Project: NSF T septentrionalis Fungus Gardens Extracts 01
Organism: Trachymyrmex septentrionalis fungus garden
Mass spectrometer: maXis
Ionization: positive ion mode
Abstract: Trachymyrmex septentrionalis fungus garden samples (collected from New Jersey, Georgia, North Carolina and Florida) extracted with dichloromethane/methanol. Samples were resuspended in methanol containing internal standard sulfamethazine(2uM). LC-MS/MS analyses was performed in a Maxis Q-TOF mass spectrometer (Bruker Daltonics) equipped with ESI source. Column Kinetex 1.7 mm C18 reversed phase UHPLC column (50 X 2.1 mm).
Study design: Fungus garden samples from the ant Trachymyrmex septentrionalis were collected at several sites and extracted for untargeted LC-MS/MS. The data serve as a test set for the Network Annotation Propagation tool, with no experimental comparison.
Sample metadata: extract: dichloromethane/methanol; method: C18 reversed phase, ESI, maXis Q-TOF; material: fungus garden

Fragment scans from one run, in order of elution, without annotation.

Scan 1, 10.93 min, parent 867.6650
strong (>30%): 380.1700 362.1646
medium (5-30%): 865.6503 736.6295 594.2975 436.2245 363.1623 344.1479 334.1606 316.1511

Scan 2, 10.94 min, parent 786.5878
strong (>30%): 786.5859
medium (5-30%): 784.5698 674.4617 534.2773 336.1386 305.2132 285.1176 237.1165 184.0721
weak (<5%): 578.1920

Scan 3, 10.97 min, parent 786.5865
strong (>30%): 786.5846
medium (5-30%): 784.5657 593.2648 281.1038 235.0969
weak (<5%): 784.2040 674.4596 393.3177 336.1439 246.1475

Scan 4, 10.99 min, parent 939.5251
strong (>30%): 939.5262 921.5118 642.2428
medium (5-30%): 922.5106 643.2474 641.2502 611.2261 557.2197 556.2068 553.2137

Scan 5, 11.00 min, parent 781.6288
strong (>30%): 693.9906 336.1425 318.1364 290.1393 246.1497 184.0697
medium (5-30%): 597.4908 317.1178 316.1343 244.1303

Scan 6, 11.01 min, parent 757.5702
strong (>30%): 757.5706 184.0732
medium (5-30%): 755.5005 647.4443 645.4439 534.5219 350.0470 326.2141 287.2926 184.0476

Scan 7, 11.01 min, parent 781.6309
strong (>30%): 694.0020 336.1453 290.1364 246.1508 244.1304
medium (5-30%): 779.5936 721.4867 318.1357 291.1398 207.1033

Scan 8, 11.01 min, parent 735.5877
strong (>30%): 651.5352 521.3893 391.2570
medium (5-30%): 733.5718 732.5713 409.2794 392.2625 297.1455 279.1440 233.1292

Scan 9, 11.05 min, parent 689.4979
strong (>30%): 689.4988 577.3731
medium (5-30%): 578.3837 562.3907 465.2495 429.3749 335.1257 258.0229 241.0714 240.0560

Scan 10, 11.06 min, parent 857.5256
strong (>30%): 579.2231 517.2216
medium (5-30%): 656.6304 581.2800 581.2258 580.2219 518.2164 402.1812 371.1946 295.2276

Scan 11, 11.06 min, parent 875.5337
strong (>30%): 596.2319 538.2177 537.2145
medium (5-30%): 873.7028 872.6928 598.2354 597.2451 595.2629 594.2770 565.2111

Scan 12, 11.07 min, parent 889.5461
strong (>30%): 889.5482
medium (5-30%): 887.5628 885.5633 707.6646 608.2756 594.2795 593.2762 592.2642 539.2421 535.2330

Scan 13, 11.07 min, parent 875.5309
strong (>30%): 873.6929 601.2019 597.2395 593.2859 538.2263 537.2142
medium (5-30%): 872.6087 871.5995 596.2605 594.2891

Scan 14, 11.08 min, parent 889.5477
strong (>30%): 889.5502
medium (5-30%): 887.5573 829.5319 594.2767 593.2723 539.2436
weak (<5%): 869.5484 706.6731 592.2614 565.2397

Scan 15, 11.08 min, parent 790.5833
strong (>30%): 790.5720
medium (5-30%): 787.6631 786.5902 736.6508 732.5995 544.3357 493.3810 397.4275 396.4182 229.0563

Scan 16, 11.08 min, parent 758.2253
strong (>30%): 415.0355 359.0304 299.0628 239.0989 184.0743
medium (5-30%): 713.9481 300.0629 281.0505 226.0454 225.0463

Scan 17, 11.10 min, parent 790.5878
strong (>30%): 790.5762
medium (5-30%): 787.0315 786.5402 742.5047 736.5093 504.3316 396.4245 383.1641 337.1081 195.0733

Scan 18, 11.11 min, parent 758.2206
strong (>30%): 415.0377 360.0294 359.0293 341.0197 299.0631 225.0439
medium (5-30%): 301.0589 281.0497 239.0949 184.0739

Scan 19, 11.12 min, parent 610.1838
strong (>30%): 355.0712 285.0095 239.0953
medium (5-30%): 418.9950 357.0704 356.0716 299.0693 281.0506 240.0970 221.0821

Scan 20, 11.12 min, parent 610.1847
strong (>30%): 355.0703 299.0622 285.0127
medium (5-30%): 418.9960 400.9846 357.0681 356.0724 286.0092 281.0510 239.0942

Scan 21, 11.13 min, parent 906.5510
strong (>30%): 903.5563 610.2356 609.2360 607.2552 591.2565
medium (5-30%): 904.5657 902.5505 628.2493 627.2459 608.2603

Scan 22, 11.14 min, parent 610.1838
strong (>30%): 356.0708 355.0696 299.0620 285.0081 239.0942
medium (5-30%): 418.9967 400.9841 357.0681 281.0503 266.9981

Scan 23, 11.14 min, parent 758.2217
strong (>30%): 415.0346 359.0289 299.0611 225.0428
medium (5-30%): 360.0312 355.0691 341.0194 300.0625 281.0511 239.0939

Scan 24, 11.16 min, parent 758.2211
strong (>30%): 415.0372 359.0265 355.0720 341.0174 300.0623 299.0615 281.0513 239.0941
medium (5-30%): 301.0585 225.0482

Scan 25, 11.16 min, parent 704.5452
strong (>30%): 434.2903 350.1632 322.1643 304.1592 286.1417
medium (5-30%): 704.5467 463.2769 462.2926 411.3586 323.1748

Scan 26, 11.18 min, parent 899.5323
strong (>30%): 869.5682 625.2746 624.2698 623.2491 608.2543 607.2501 605.2377 593.2747 591.2609 565.2688

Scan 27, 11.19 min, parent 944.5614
strong (>30%): 944.5693 941.5292
medium (5-30%): 942.7164 941.7388 714.3050 713.2902 667.2827 663.2311 662.2275 587.2638

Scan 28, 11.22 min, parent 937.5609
strong (>30%): 937.5673 919.5519 713.2872
medium (5-30%): 935.5870 917.5342 893.5720 661.2366 654.2612 606.2839 552.2728

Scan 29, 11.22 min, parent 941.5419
strong (>30%): 941.5532 939.5302 938.5767 937.5810 713.2936 661.2235
medium (5-30%): 939.7173 714.3021 698.2544 355.0637

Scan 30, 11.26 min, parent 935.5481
strong (>30%): 933.6907 933.5458 932.6862 915.5256 697.2572 696.2572 661.2286 654.2666 623.2476 563.2268

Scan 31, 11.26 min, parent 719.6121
strong (>30%): 719.6121
medium (5-30%): 717.5726 716.5517 619.4534 610.4030 599.4936 571.4879 485.4105 260.2413 259.2386

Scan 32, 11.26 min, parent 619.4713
strong (>30%): 619.4762 209.0780
medium (5-30%): 617.8998 617.5009 581.4526 557.4621 557.4137 337.2162 245.0368 210.0776

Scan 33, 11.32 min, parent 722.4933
strong (>30%): 685.4316 607.3895 552.3293 551.3300 495.2673
medium (5-30%): 664.4595 663.4565 608.3893 496.2883 439.2006

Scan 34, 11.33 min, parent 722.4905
strong (>30%): 685.4398 607.3975 552.3307 551.3297 495.2641
medium (5-30%): 663.4445 609.4011 608.3997 496.2662 439.1985

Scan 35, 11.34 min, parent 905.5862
strong (>30%): 905.5777 903.5596
medium (5-30%): 845.5509 676.3129 675.3170 626.2755 625.2640 624.2520 593.2729 515.2382

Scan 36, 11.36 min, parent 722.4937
strong (>30%): 608.3943 607.3920 552.3312 551.3278 495.2685
medium (5-30%): 685.4398 664.4577 663.4535 496.2673 439.2034

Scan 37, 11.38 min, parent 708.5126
strong (>30%): 607.3878 551.3278 495.2629
medium (5-30%): 663.4488 552.3273 549.3950 496.2737 412.3650 274.2160 184.0709

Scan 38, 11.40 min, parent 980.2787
strong (>30%): 431.0834 430.0846 429.0899 359.0324 356.0691 355.0705 299.0604 239.0957 225.0435 221.0810

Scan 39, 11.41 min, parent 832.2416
strong (>30%): 359.0294 356.0725 355.0690 299.0627 239.0952
medium (5-30%): 415.0375 357.0700 281.0493 225.0414 221.0846

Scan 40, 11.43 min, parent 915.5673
strong (>30%): 915.5620 913.6921 913.5947 912.5309 899.5260 641.3044 639.2717 637.2731 635.2865
medium (5-30%): 636.2848

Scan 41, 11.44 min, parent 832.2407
strong (>30%): 356.0736 355.0700 299.0616
medium (5-30%): 415.0386 359.0278 357.0709 300.0612 281.0520 239.0940 221.0843

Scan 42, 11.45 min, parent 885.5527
strong (>30%): 885.5458 609.2527 608.2579 607.2510 593.2826 547.2346
medium (5-30%): 871.5442 610.2472 594.2955 550.2602

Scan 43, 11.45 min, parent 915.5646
strong (>30%): 915.5698 913.5847 637.2639 635.2844
medium (5-30%): 912.6462 912.5533 641.3057 639.2752 638.2811 557.2234

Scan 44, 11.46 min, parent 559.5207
strong (>30%): 559.5179
medium (5-30%): 557.4713 556.4777 556.4220 556.2757 555.9626 493.9624 469.9742 407.0638 401.0207

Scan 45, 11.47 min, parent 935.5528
strong (>30%): 935.5558 639.2867 638.2790 579.2573
medium (5-30%): 932.7084 917.5452 582.2559 535.2670 504.2443 503.2361

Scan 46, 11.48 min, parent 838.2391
strong (>30%): 359.0287 358.0690 357.0670 356.0725 355.0696 301.0599 300.0604 299.0624 239.0951
medium (5-30%): 417.0322

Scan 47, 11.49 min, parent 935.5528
strong (>30%): 935.5539 638.2700 579.2575 503.2455
medium (5-30%): 932.6888 901.5499 697.2554 625.2538 534.2683 504.2485

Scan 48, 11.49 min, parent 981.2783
strong (>30%): 503.1066 430.0909 429.0898 355.0700 299.0616 239.0962
medium (5-30%): 415.0350 356.0695 281.0513 221.0837

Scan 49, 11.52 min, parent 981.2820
strong (>30%): 947.5294 504.1151 430.0876 429.0878 356.0741 355.0711 299.0621
medium (5-30%): 887.5052 281.0510 221.0809

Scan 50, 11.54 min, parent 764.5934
strong (>30%): 707.6429 706.6371
medium (5-30%): 764.5964 762.5916 761.6130 708.6438 694.5907 583.4034 494.3373 262.1474

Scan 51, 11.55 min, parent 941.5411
strong (>30%): 941.5413 923.5305 865.5183 644.2573 643.2585 585.2490 558.2256
medium (5-30%): 645.2642 626.2574 586.2476

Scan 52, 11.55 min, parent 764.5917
strong (>30%): 762.5954 707.6403 706.6254
medium (5-30%): 730.5923 708.6397 676.5555 561.4982 432.9502 306.1329 191.1837

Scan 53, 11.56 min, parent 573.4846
strong (>30%): 573.4777
medium (5-30%): 464.3118 429.3276 407.9827 388.9398 183.0369
weak (<5%): 493.9451

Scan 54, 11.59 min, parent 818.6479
strong (>30%): 818.6553
medium (5-30%): 816.6703 707.5222 706.6295 706.5211 692.5457 634.4589 601.5267 262.0935 204.0906

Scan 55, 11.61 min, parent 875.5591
strong (>30%): 873.5504
medium (5-30%): 875.5606 873.0792 872.5480 871.5730 593.2798
weak (<5%): 761.5858 597.2594 594.2775 565.2522

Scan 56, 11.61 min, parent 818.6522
strong (>30%): 818.6614 707.5281
medium (5-30%): 808.0187 706.5210 661.5239 660.5153 550.4196 519.3941 488.2732 347.2796

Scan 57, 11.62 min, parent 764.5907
strong (>30%): 762.5908 707.6362 706.6351
medium (5-30%): 764.5834 708.6279
weak (<5%): 761.6047 760.6118 608.4759 494.3366 474.3202

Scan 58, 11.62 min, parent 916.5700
strong (>30%): 916.5717 902.5413 901.5472 622.2802 578.3098 311.1096
medium (5-30%): 914.6770 635.2917 609.2767 591.2719

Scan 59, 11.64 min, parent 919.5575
strong (>30%): 919.5591 917.5775 916.5725 902.5541 622.2775 591.2609
medium (5-30%): 677.2922 592.2596 578.2852 536.2401

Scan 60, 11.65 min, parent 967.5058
strong (>30%): 910.5509 909.5596 632.2565 631.2494
medium (5-30%): 911.5588 909.6348 738.3301 633.2667 581.2184 447.2945
